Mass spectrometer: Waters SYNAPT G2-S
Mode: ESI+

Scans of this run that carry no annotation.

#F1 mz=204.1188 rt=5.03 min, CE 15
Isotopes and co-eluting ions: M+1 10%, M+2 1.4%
60.0714:4;
84.0727:3;
85.0207:100;
86.0256:11;
134.0903:4;
144.0961:24;
145.0415:8;
163.0267:2;
163.0952:6;
204.1194:3

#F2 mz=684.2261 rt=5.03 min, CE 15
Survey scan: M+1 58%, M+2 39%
73.0395:22;
147.0596:28;
149.0423:8;
207.0276:36;
208.0268:9;
221.0821:27;
222.0806:13;
250.9648:7;
266.9992:27;
268.0060:8;
281.0464:27;
281.0529:17;
282.0508:14;
324.9829:11;
324.9915:7;
325.9914:7;
341.0193:100;
341.0275:25;
342.0221:48;
343.0205:8;
355.0719:36;
356.0726:19;
357.0703:10;
359.0280:8;
400.9822:7;
400.9929:12;
401.9912:9;
402.9920:8;
429.0927:93;
430.0954:46;
431.0927:24;
432.1016:6;
489.0651:8;
489.0769:9;
684.2222:20;
684.2343:14

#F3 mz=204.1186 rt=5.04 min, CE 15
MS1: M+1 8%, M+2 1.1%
82.0672:5;
84.0713:3;
84.0739:6;
85.0216:100;
85.0556:1;
86.0249:4;
87.0249:6;
98.9547:1;
127.0447:2;
129.0710:5;
144.0946:28;
145.1021:2;
146.0437:2;
147.0479:6;
171.0892:2;
204.1202:6

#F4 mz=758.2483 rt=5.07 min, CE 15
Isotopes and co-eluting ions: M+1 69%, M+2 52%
73.0389:7;
147.0603:23;
149.0374:6;
149.0586:4;
207.0301:7;
208.0280:4;
221.0807:23;
222.0825:6;
239.0905:3;
266.9975:8;
267.9986:4;
281.0499:100;
282.0506:25;
283.0476:12;
284.0446:3;
324.9842:4;
326.9677:10;
327.9703:3;
328.9645:3;
341.0197:43;
342.0185:13;
343.0216:4;
355.0725:10;
355.0790:3;
356.0711:6;
359.0270:3;
415.0430:16;
416.0383:7;
429.0926:18;
429.1044:4;
430.0929:9;
431.0955:5;
503.1199:14;
504.1188:4;
505.1152:6;
758.2478:28

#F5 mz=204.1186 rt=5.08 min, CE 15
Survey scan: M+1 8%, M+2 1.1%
84.0690:2;
84.0734:12;
85.0215:100;
86.0252:7;
93.0637:4;
102.0842:2;
112.1050:2;
122.0537:2;
129.0715:6;
141.0653:3;
144.0957:29;
144.1007:10;
145.0420:3;
145.0464:2;
145.1026:4;
148.0764:3;
149.0781:3;
150.0882:1;
164.1145:4;
177.0233:3;
204.1193:12

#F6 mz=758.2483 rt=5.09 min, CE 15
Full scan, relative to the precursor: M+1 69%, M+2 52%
73.0403:10;
147.0594:23;
149.0415:3;
207.0278:16;
208.0281:7;
221.0802:31;
225.0423:4;
266.9978:15;
281.0503:100;
282.0490:30;
283.0400:5;
283.0480:24;
307.3823:3;
325.9892:6;
326.9690:20;
329.9679:3;
341.0201:43;
342.0195:10;
343.0141:6;
344.0138:4;
355.0731:21;
356.0744:9;
414.2127:3;
415.0419:19;
416.0399:5;
429.0945:18;
429.1045:6;
430.0976:10;
431.0982:4;
442.2936:3;
460.9656:3;
503.1152:14;
504.1246:9;
505.1191:8;
506.1158:3;
758.2488:40

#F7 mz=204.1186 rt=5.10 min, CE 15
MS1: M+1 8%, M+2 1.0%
61.0754:2;
67.9441:1;
84.0747:2;
85.0217:100;
86.0242:7;
130.8625:2;
137.0626:2;
144.0954:31;
145.0452:2;
145.0951:1;
147.0870:1;
147.1656:2;
155.9250:2;
163.9668:2;
166.1000:1;
175.1237:2;
178.7901:2;
178.9384:1;
199.8362:2;
204.1192:15

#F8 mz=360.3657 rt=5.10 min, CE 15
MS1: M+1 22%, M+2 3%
58.0594:1;
63.0156:1;
91.0469:18;
92.0475:1;
94.1148:1;
148.1058:1;
268.2973:44;
268.7493:1;
269.2997:5;
270.3007:1;
328.9641:1;
360.3669:100

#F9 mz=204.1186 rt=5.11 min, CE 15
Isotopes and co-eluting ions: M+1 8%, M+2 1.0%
84.0747:4;
85.0209:100;
86.0239:7;
86.0664:1;
87.0251:2;
88.0360:1;
90.0500:1;
114.0783:2;
133.0957:2;
144.0960:31;
145.0414:1;
145.0520:2;
145.1022:1;
151.0810:2;
163.0885:1;
204.1176:17

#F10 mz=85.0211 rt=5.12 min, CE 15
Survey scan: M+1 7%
79.5394:100

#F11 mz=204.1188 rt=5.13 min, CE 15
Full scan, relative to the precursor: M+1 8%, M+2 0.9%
60.0746:2;
84.0733:14;
85.0213:100;
85.0551:2;
86.0252:7;
97.9475:2;
119.1051:2;
122.0642:1;
129.0451:1;
129.0741:3;
130.0761:1;
135.0607:1;
141.0653:1;
144.0954:26;
145.0177:1;
145.0422:9;
190.1194:1;
204.1194:24

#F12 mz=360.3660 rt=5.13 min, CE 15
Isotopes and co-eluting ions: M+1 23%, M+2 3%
91.0472:12;
92.0525:2;
125.0925:1;
160.0850:1;
160.1335:1;
189.7925:1;
268.2246:1;
268.2986:34;
269.3028:8;
270.3069:1;
271.2159:1;
352.0666:1;
360.3658:100

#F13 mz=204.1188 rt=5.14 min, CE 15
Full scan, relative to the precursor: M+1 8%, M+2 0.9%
58.0571:1;
84.0739:14;
85.0212:100;
86.0236:5;
129.0733:5;
144.0961:23;
145.0446:6;
145.1008:2;
180.0724:2;
185.1020:1;
204.1197:24

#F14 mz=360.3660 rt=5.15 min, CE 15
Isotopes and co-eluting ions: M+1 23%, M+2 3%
73.0392:1;
85.0199:1;
91.0470:14;
92.0504:3;
222.2409:1;
268.2990:42;
269.3026:9;
270.3141:1;
287.1259:1;
306.1490:1;
360.3661:100

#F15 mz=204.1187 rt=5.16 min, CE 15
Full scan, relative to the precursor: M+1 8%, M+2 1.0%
60.0717:2;
84.0747:10;
85.0209:100;
86.0242:7;
91.0461:2;
112.1074:3;
137.0933:4;
144.0966:23;
145.0428:6;
146.0489:2;
204.1189:20

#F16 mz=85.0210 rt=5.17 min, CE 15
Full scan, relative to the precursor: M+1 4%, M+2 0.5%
66.7996:97;
68.0827:59;
76.4327:100

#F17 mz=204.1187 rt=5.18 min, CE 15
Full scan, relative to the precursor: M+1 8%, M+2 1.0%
60.0755:5;
84.0745:2;
84.9669:1;
85.0214:100;
86.0259:1;
87.0252:2;
129.0710:2;
144.0951:25;
145.0418:4;
145.1004:3;
146.0990:3;
164.8385:1;
204.1205:10

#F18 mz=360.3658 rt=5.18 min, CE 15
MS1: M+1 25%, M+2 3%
91.0472:22;
149.0168:1;
195.0880:1;
214.0810:1;
227.2009:1;
237.0694:1;
246.2223:1;
252.0809:1;
268.2985:49;
269.2997:5;
270.3133:1;
299.7393:1;
308.0710:1;
314.1309:1;
328.9800:1;
356.8162:1;
360.3663:100

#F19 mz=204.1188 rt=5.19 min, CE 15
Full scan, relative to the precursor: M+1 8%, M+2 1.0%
77.0301:1;
84.0738:19;
85.0213:100;
86.0258:4;
104.0189:4;
119.0507:2;
129.0730:4;
134.9165:1;
144.0959:17;
145.0434:9;
145.0936:2;
162.1074:2;
195.9460:1;
204.1197:22

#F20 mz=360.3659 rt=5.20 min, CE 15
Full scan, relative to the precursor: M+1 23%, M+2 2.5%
58.0573:1;
91.0469:14;
92.0478:1;
154.0738:1;
172.0761:1;
268.2985:40;
269.3020:10;
270.3082:1;
272.2198:1;
312.8234:1;
324.9882:1;
347.1533:1;
354.9119:1;
360.3661:100

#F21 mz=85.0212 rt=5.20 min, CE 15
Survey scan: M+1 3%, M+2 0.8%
78.3905:100

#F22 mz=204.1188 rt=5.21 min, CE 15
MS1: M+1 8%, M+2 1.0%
57.0261:4;
60.0752:1;
84.0737:10;
85.0215:100;
86.0251:7;
95.9937:1;
104.9754:1;
129.0700:1;
144.0962:23;
145.0434:9;
147.0490:2;
159.0634:1;
204.1205:23

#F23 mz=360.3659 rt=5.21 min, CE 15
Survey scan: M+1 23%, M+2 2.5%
91.0469:16;
92.0524:1;
97.0540:1;
119.0756:1;
160.8598:1;
195.0864:1;
265.3345:1;
268.2983:38;
269.1460:1;
269.3006:9;
270.3091:1;
283.2010:1;
288.2008:1;
323.0761:1;
328.9725:1;
337.7940:1;
341.0228:1;
360.3657:100

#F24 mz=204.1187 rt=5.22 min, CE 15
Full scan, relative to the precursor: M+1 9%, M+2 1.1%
68.0974:1;
84.0741:8;
85.0210:100;
85.0758:2;
86.0259:5;
90.9656:1;
93.9849:2;
100.1056:1;
120.0730:1;
127.9979:3;
129.0691:2;
129.1193:1;
139.0638:1;
144.0958:15;
145.0434:7;
145.0969:2;
174.9111:3;
200.0188:2;
204.1193:7

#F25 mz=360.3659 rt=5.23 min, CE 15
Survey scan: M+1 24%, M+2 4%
91.0472:13;
121.0842:1;
193.2454:1;
234.9073:1;
262.1771:1;
268.2990:37;
268.7058:1;
269.3020:7;
270.3058:1;
300.7108:1;
303.8209:1;
360.3665:100

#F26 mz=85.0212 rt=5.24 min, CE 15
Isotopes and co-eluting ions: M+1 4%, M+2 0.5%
62.1301:100

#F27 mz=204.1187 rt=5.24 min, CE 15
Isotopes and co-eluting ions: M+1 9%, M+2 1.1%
84.0736:8;
84.0786:1;
85.0211:100;
86.0243:8;
87.0278:2;
106.9205:2;
110.0557:3;
129.0708:3;
144.0947:19;
145.0416:1;
145.0475:4;
146.0913:2;
204.1182:16

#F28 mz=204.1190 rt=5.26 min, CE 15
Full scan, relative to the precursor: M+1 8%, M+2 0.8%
53.9609:2;
84.0732:6;
85.0212:100;
85.1091:1;
86.0248:4;
103.0310:1;
129.0710:3;
144.0959:20;
145.0445:7;
145.1055:1;
147.0479:1;
204.1185:27

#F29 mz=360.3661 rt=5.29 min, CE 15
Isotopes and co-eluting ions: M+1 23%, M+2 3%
58.0600:1;
91.0472:14;
92.0514:1;
236.8059:1;
268.2709:1;
268.2985:43;
269.3022:7;
270.3035:1;
291.3378:1;
302.1450:1;
303.1089:1;
323.2174:1;
347.3111:1;
360.3661:100

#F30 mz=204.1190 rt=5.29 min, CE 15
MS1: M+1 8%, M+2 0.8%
60.0734:1;
84.0734:6;
85.0212:100;
86.0254:5;
96.9195:1;
129.0727:5;
130.0800:2;
144.0957:23;
145.0421:1;
145.0466:3;
145.0947:1;
145.0988:1;
170.8890:1;
204.1191:30

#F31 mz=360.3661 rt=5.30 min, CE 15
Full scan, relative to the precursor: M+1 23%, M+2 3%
65.0303:1;
84.9564:1;
91.0473:17;
92.0493:1;
97.0928:1;
134.0897:1;
167.0676:1;
196.1674:1;
199.1064:1;
230.7598:1;
256.1147:1;
262.3257:1;
268.2988:45;
269.3020:7;
270.3028:1;
274.1670:1;
280.0428:1;
348.1536:1;
360.3657:100

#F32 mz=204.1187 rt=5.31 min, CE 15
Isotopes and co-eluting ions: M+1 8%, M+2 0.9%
84.0733:7;
85.0208:100;
85.1112:2;
86.0246:5;
103.0337:2;
129.0717:1;
142.1786:1;
144.0946:21;
145.0425:5;
160.0960:1;
187.0821:1;
204.1180:19

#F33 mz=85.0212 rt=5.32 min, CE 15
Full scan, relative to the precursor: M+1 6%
55.2623:89;
82.7502:100

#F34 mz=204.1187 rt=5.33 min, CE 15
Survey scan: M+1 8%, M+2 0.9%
84.0727:2;
85.0212:100;
86.0237:9;
90.9673:1;
129.0723:3;
144.0958:10;
145.0436:2;
145.0985:2;
146.0468:2;
204.1203:16

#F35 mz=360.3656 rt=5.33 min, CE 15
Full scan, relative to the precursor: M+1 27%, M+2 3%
58.0561:1;
65.0319:1;
91.0472:21;
92.0504:2;
136.1019:1;
172.0682:1;
211.2004:1;
243.0250:1;
253.1030:1;
258.2774:1;
268.2983:45;
268.7293:1;
269.3020:11;
270.3065:1;
275.2464:1;
300.2523:1;
327.9619:1;
336.1426:1;
360.3658:100

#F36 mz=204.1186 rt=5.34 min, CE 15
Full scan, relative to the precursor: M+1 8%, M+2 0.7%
84.0729:7;
85.0210:100;
86.0223:2;
86.0256:3;
111.0223:2;
127.8570:1;
129.0733:4;
130.0706:1;
144.0949:16;
145.0454:3;
145.0975:3;
179.1076:1;
204.1181:14

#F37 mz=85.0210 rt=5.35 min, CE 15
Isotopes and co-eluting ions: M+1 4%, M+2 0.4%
77.5893:100

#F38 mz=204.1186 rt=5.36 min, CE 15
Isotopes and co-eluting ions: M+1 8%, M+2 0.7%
84.0742:3;
85.0213:100;
86.0239:7;
129.0710:3;
144.0961:27;
145.0442:2;
145.1006:3;
146.0500:1;
186.0594:1;
189.0961:1;
204.1182:16

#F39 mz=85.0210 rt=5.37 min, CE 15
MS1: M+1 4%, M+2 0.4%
78.3214:100

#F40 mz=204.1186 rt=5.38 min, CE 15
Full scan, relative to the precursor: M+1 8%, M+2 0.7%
51.0449:1;
52.8969:1;
74.9324:4;
84.0740:4;
85.0209:100;
85.0776:3;
86.0251:3;
102.8751:2;
113.9745:1;
118.8857:2;
120.0733:2;
121.0425:1;
127.0328:1;
129.0715:3;
129.0757:1;
144.0959:19;
145.0983:4;
174.8557:1;
191.8094:1;
204.1184:24
